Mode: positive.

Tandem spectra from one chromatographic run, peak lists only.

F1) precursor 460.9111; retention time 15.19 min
198.9606 100
200.9494 33
200.9532 64
200.9577 46
216.9249 32
224.8991 22
225.0493 32
226.9506 62
227.9442 20
252.9450 22
320.8355 20
363.2856 20
427.2675 20
442.4395 20

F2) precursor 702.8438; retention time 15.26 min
200.9518 6
225.0561 20
226.9528 100
300.8910 5
361.0224 6
362.9272 24
374.0167 5
387.9915 6
430.9171 61
430.9557 9
497.0129 5
498.9003 9
566.8917 5
673.1032 5

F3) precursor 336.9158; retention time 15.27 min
195.1761 30
215.1922 23
218.8726 22
222.8674 45
224.8945 23
225.0546 100
225.0966 24
245.1183 24
256.8799 30
265.8857 25
267.1027 30
275.9028 28
289.0620 25
294.9949 24

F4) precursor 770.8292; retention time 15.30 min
200.9527 6
225.0526 21
225.0757 5
226.9521 100
226.9824 6
226.9940 5
294.9396 7
362.9236 13
430.9199 15
498.9033 10
498.9289 7
566.8878 12
634.8765 12
702.8642 7

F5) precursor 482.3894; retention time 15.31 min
217.0826 12
225.0570 16
226.9538 46
226.9822 15
227.0922 10
236.9639 10
254.9942 12
283.1788 100
284.1698 10
285.0187 12
293.0421 14
307.0146 14
361.0352 14
416.0240 11

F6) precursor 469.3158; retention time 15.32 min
198.9194 23
200.9510 51
216.9188 30
226.9549 46
227.8864 31
245.1181 87
246.1236 30
250.9259 22
262.9112 22
283.1766 100
294.9187 56
330.9099 24
366.2326 22
467.4350 37

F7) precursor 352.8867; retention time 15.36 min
203.0710 47
216.9212 37
217.0533 23
220.8937 36
225.0582 100
226.9521 75
233.8547 31
234.8952 24
236.8796 23
246.1172 34
253.9027 25
284.9604 61
294.9077 34
305.0197 24

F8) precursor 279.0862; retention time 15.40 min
201.0449 100
201.0669 12
201.1613 9
202.0504 22
202.0753 13
203.0710 19
204.0035 11
205.0083 9
209.0744 10
213.0083 13
219.0549 62
234.0795 11
248.1161 11
262.2563 11

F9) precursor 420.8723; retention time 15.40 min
214.9273 10
216.9231 100
226.9490 69
226.9770 18
231.9391 11
252.1373 12
275.2751 11
288.9331 15
295.0317 11
300.9175 16
331.1612 11
363.2039 11
365.3290 11
393.9745 12

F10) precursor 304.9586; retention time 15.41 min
203.1408 13
209.1164 15
211.1646 11
212.2426 13
227.1291 14
236.9668 11
245.1185 100
246.1206 18
246.1257 28
250.9622 10
258.0860 12
263.1247 12
265.1299 12
279.0392 12

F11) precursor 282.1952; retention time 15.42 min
195.9339 17
203.0666 17
206.0749 16
207.1046 19
212.2315 16
213.7529 17
213.8872 19
214.0036 18
225.0552 36
250.1777 81
279.0904 20
280.0974 81
280.1025 100
282.1977 23

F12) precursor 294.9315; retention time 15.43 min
203.0742 34
215.0552 15
219.0560 11
222.0546 13
225.0532 100
226.0284 12
226.0645 11
226.9542 97
226.9698 47
227.9535 12
251.2363 12
264.2705 24
266.0804 11
293.3094 9

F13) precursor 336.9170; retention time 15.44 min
203.0710 30
203.8461 30
211.0979 31
218.8793 31
225.0544 100
225.0897 27
226.0645 35
235.9757 29
245.1172 81
247.2367 31
294.1069 27
303.1324 31
320.2517 34
335.2268 26

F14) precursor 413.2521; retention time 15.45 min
197.9188 10
220.9348 14
225.0560 29
226.9506 100
226.9999 9
233.0992 9
282.9087 9
301.1471 22
317.9629 10
345.0742 37
345.2412 11
346.9405 14
351.2738 12
413.2488 19

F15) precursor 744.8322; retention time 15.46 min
200.9543 44
200.9692 13
216.9270 14
225.0506 12
226.9519 100
226.9691 25
242.9271 10
284.9957 13
336.9321 15
361.0442 12
362.9207 19
430.9128 12
472.9056 17
540.9012 13

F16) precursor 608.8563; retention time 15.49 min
200.9540 53
216.9284 17
225.0549 34
226.9537 100
242.9259 28
265.0503 23
336.9267 98
362.0282 18
362.9246 20
404.9162 97
407.0175 20
407.0284 16
430.9106 14
472.9022 16

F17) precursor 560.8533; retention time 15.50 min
216.9225 29
220.9339 45
225.0550 71
226.9519 100
227.9531 30
288.9229 36
288.9375 21
294.9370 22
306.8967 25
327.0124 23
361.0353 19
424.9480 20
444.9839 24
489.8065 20

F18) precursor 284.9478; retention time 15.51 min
199.0338 82
204.9820 59
211.0112 67
216.9541 47
217.0826 65
225.0552 100
226.0737 51
230.0940 61
241.0919 51
251.2048 49
265.1797 55
266.2927 63
269.2159 55
283.2151 55

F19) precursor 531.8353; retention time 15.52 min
200.9529 27
225.0544 31
226.0586 9
226.9514 100
227.9614 10
232.9068 9
256.9597 10
329.2160 12
336.8006 24
361.0369 27
381.7997 13
471.7987 17
489.8081 29
502.9441 9

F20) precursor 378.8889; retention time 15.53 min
195.1232 100
208.8832 48
211.8882 30
218.8726 30
225.0536 70
226.9508 50
235.9381 49
252.8737 51
254.8836 44
254.8886 85
254.8929 59
296.9343 71
337.9800 68
338.0101 34

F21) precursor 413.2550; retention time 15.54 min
216.9198 20
225.0548 18
226.9501 100
242.9626 18
266.0929 14
269.0114 20
272.9258 14
275.1380 14
283.9911 14
285.1609 20
298.8381 14
345.0790 23
368.1422 14
383.9894 22

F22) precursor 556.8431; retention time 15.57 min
216.9246 42
225.0533 78
226.9508 100
226.9614 64
284.9927 30
294.9417 19
327.0243 22
336.8034 16
352.8919 33
355.0326 16
362.9244 32
371.2260 34
420.8851 16
528.9785 17

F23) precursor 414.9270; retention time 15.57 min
198.9583 17
225.0532 28
226.9554 100
235.0075 18
269.0074 17
280.8974 22
301.1368 18
344.0048 24
345.0585 23
345.0769 35
351.2661 26
401.9019 19
413.2667 37
413.3761 40

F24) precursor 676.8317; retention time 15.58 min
200.9538 47
225.0573 38
226.9531 100
253.1972 11
265.0510 14
311.0468 14
336.9304 22
372.9475 14
379.3321 73
380.3399 22
404.9009 13
404.9251 14
495.2744 13
540.8914 23

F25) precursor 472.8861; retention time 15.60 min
200.9511 100
200.9779 8
218.8690 10
225.0562 15
226.9514 47
247.0329 9
268.9045 10
294.9213 13
294.9371 8
318.3206 8
336.9255 20
336.9443 10
380.0301 10
384.9792 8

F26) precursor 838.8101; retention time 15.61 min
198.9598 6
200.9539 6
225.0534 8
226.9525 100
294.9387 8
362.9261 22
378.9033 8
430.9170 19
431.9164 10
508.3885 5
538.9754 5
565.5284 7
566.8859 5
702.8872 7

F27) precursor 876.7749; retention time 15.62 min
200.9529 11
216.9200 9
226.9528 100
336.9134 9
362.9235 10
430.9199 12
430.9306 12
575.5217 22
576.5169 18
577.5191 11
579.5359 40
580.5438 13
603.5370 33
604.5274 10

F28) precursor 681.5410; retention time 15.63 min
199.1491 11
225.0555 32
226.9521 100
242.9263 15
253.1993 17
303.2321 38
379.3419 16
380.3469 20
381.3452 11
439.2141 24
495.2771 28
656.1342 11
663.4451 20
663.4638 22

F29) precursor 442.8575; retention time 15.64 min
220.9429 30
221.1204 28
226.9584 100
241.0290 40
251.9381 30
254.9404 28
306.8914 38
308.8937 71
315.1816 36
334.9561 30
344.9828 35
346.9792 45
368.9492 36
414.9776 37

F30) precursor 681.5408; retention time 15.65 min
225.0904 21
226.9546 87
303.2308 100
303.2532 22
304.2307 26
361.0349 27
362.9271 45
379.3408 55
380.3401 29
381.3704 20
382.3480 18
495.2648 45
496.2770 19
496.9957 20
